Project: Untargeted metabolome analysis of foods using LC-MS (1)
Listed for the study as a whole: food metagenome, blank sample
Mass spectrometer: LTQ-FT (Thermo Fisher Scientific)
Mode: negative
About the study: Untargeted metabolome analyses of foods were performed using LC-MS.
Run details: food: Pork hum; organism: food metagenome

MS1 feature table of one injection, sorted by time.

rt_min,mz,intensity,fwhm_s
10.99,879.091,9.7e4,11
10.99,733.054,8.7e4,15
11.17,225.099,3.7e5,15
11.17,456.846,1.3e5,9
11.17,614.803,1.2e5,11
11.17,404.875,1.2e5,9
11.17,598.787,1.1e5,9
11.17,718.745,1.0e5,9
11.17,696.763,1.0e5,7
11.17,472.862,9.9e4,11
11.17,546.816,9.6e4,7
11.17,666.774,9.4e4,7
11.17,584.976,8.9e4,11
11.17,562.994,8.4e4,11
11.17,554.823,8.2e4,9
11.20,576.805,1.4e5,9
11.20,562.831,9.5e4,11
11.20,674.782,8.4e4,9
11.30,865.259,1.7e5,9
11.41,703.206,1.9e5,15
11.46,560.591,1.1e5,11
11.46,794.422,8.3e4,11
11.48,541.154,1.2e6,18
11.48,562.588,1.0e5,9
11.48,268.801,9.3e4,12
11.48,810.396,7.9e4,11
11.51,599.113,1.7e5,15
11.51,576.565,8.1e4,11
11.54,505.177,2.2e5,12
11.54,551.183,1.4e5,11
11.56,389.130,1.8e5,8
11.59,552.977,1.1e5,6
11.59,612.933,9.1e4,6
11.61,543.151,3.7e5,18
11.61,542.157,2.5e5,18
11.61,495.019,1.7e5,7
11.61,497.016,1.6e5,7
11.61,964.837,1.5e5,101
11.61,554.974,1.5e5,6
11.61,962.256,1.4e5,91
11.61,517.721,1.3e5,103
11.61,899.105,1.3e5,6
11.61,750.211,1.2e5,99
11.61,967.431,1.2e5,97
11.61,519.215,1.2e5,105
11.61,612.651,1.2e5,85
11.61,747.096,1.1e5,99
11.61,897.109,1.1e5,7
11.61,959.690,1.1e5,90
11.61,516.977,9.9e4,99
11.61,560.326,9.5e4,95
11.61,748.650,9.2e4,93
11.61,505.047,8.7e4,6
11.64,343.125,2.1e6,22
11.64,437.060,5.3e5,11
11.64,839.150,3.7e5,8
11.64,943.244,1.6e5,10
11.64,843.105,1.6e5,93
11.64,614.744,1.4e5,99
11.64,857.121,1.4e5,8
11.64,855.125,1.3e5,8
11.64,562.956,1.3e5,91
11.64,562.076,1.3e5,99
11.64,972.209,1.2e5,8
11.64,843.143,1.1e5,8
11.64,677.027,1.0e5,95
11.64,561.200,1.0e5,83
11.64,675.755,9.1e4,101
11.64,673.227,8.9e4,103
11.64,570.119,8.2e4,12
11.64,563.838,8.1e4,99
11.68,379.101,1.0e7,17
11.68,781.190,1.5e6,10
11.68,797.165,1.4e5,10
11.68,785.183,1.1e5,6
11.68,799.162,9.4e4,10
11.72,723.231,8.5e6,16
11.72,885.285,3.1e5,14
11.72,721.217,2.8e5,21
11.72,914.250,2.3e5,14
11.72,1125.325,1.5e5,17
11.72,636.204,1.3e5,16
11.72,1120.628,1.1e5,83
11.72,1127.322,9.9e4,17
11.72,468.139,9.6e4,17
11.75,892.268,2.7e5,19
11.75,217.048,1.6e5,8
11.75,1067.366,1.4e5,15
11.75,980.337,1.3e5,16
11.78,856.292,4.1e5,13
11.78,652.230,1.2e5,19
11.78,1200.425,1.2e5,13
11.78,1236.402,9.4e4,13
11.78,512.160,8.4e4,13
11.78,1178.443,8.4e4,11
11.81,490.178,1.8e6,15
11.81,834.309,3.5e5,15
11.81,687.256,1.6e5,13
11.84,548.137,1.0e5,20
11.84,1080.377,8.2e4,9
11.87,217.048,3.2e5,7
11.87,1151.349,8.0e4,12
11.90,785.232,6.8e5,10
11.90,884.338,2.2e5,9
11.90,843.191,1.2e5,10
11.90,946.338,8.2e4,7
11.90,1129.366,8.1e4,10
11.93,441.101,5.4e5,13
11.93,377.086,1.5e5,27
11.93,540.206,1.2e5,10
11.93,603.154,1.1e5,11
11.95,648.166,1.0e5,10
11.97,854.303,1.4e5,6
11.97,916.303,8.8e4,6
11.97,912.261,8.7e4,6
11.97,568.129,8.3e4,9
12.00,985.373,1.5e5,7
12.00,1116.443,1.3e5,10
12.00,510.171,1.2e5,10
12.00,699.198,1.2e5,10
12.04,772.309,3.7e5,13
12.04,641.240,3.5e5,11
12.04,903.379,1.4e5,13
12.04,961.338,1.0e5,7
12.07,1034.448,3.9e5,9
12.07,1296.590,1.6e5,11
12.07,1165.519,9.7e4,11
12.11,690.316,1.3e6,11
12.11,821.385,6.1e5,11
12.11,1083.525,4.8e5,11
12.11,559.247,4.1e5,13
12.11,1214.595,1.8e5,11
12.11,952.455,1.4e5,11
12.11,879.344,1.3e5,15
12.11,617.206,1.1e5,17
12.15,297.108,1.9e5,17
12.15,595.224,1.7e5,13
12.15,1345.666,1.4e5,11
12.15,988.433,1.2e5,11
12.19,715.253,1.2e5,10
12.19,1069.536,9.3e4,10
12.22,807.395,9.0e4,10
12.22,676.326,7.9e4,8
12.31,608.195,8.2e4,10
12.38,346.056,6.8e5,14
12.38,690.187,5.3e5,12
12.38,693.118,3.3e5,10
12.38,528.135,1.1e5,12
12.38,670.091,8.5e4,10
12.38,404.014,7.9e4,14
12.41,684.140,9.3e4,14
12.41,323.029,8.6e4,17
12.51,666.176,1.1e5,13
12.54,322.045,1.4e5,13
12.57,337.078,7.0e5,20
12.63,362.051,2.1e5,10
12.69,685.125,2.0e5,11
12.69,732.079,8.0e4,6
12.71,710.097,2.7e5,9
12.71,1058.146,1.8e5,7
12.71,1061.202,1.7e5,9
12.71,815.046,1.0e5,24
12.71,1080.128,7.9e4,6
12.73,826.156,1.8e5,19
12.73,733.042,8.9e4,19
12.76,691.171,1.2e6,20
12.76,529.119,3.7e5,19
12.76,1039.221,3.2e5,17
12.76,649.150,2.1e5,15
12.76,445.017,1.9e5,20
12.76,793.064,1.8e5,17
12.76,1081.089,1.3e5,17
12.79,347.040,5.4e6,17
12.79,1217.160,2.5e5,11
12.79,1174.206,1.3e5,16
12.79,393.046,9.4e4,14
12.79,967.431,8.4e4,22
12.82,695.086,1.4e7,14
12.82,1043.133,5.3e6,13
12.82,869.111,3.7e5,11
12.82,1043.637,2.3e5,11
12.82,1391.186,2.1e5,13
12.82,880.102,2.1e5,13
12.82,1054.126,1.8e5,11
12.82,1228.152,1.4e5,11
12.82,1041.177,9.3e4,14
12.82,853.225,8.8e4,25
12.82,1391.686,8.5e4,11
12.85,1065.115,1.3e6,17
12.85,571.093,1.4e5,21
12.85,453.067,1.3e5,14
12.85,1413.168,9.2e4,13
12.85,706.077,8.5e4,14
12.89,638.136,1.4e5,16
12.92,717.068,8.4e5,21
12.92,1087.097,2.5e5,19
12.95,959.193,1.1e5,8
12.97,611.145,2.3e5,12
13.00,404.999,8.9e4,18
13.08,487.097,3.3e5,12
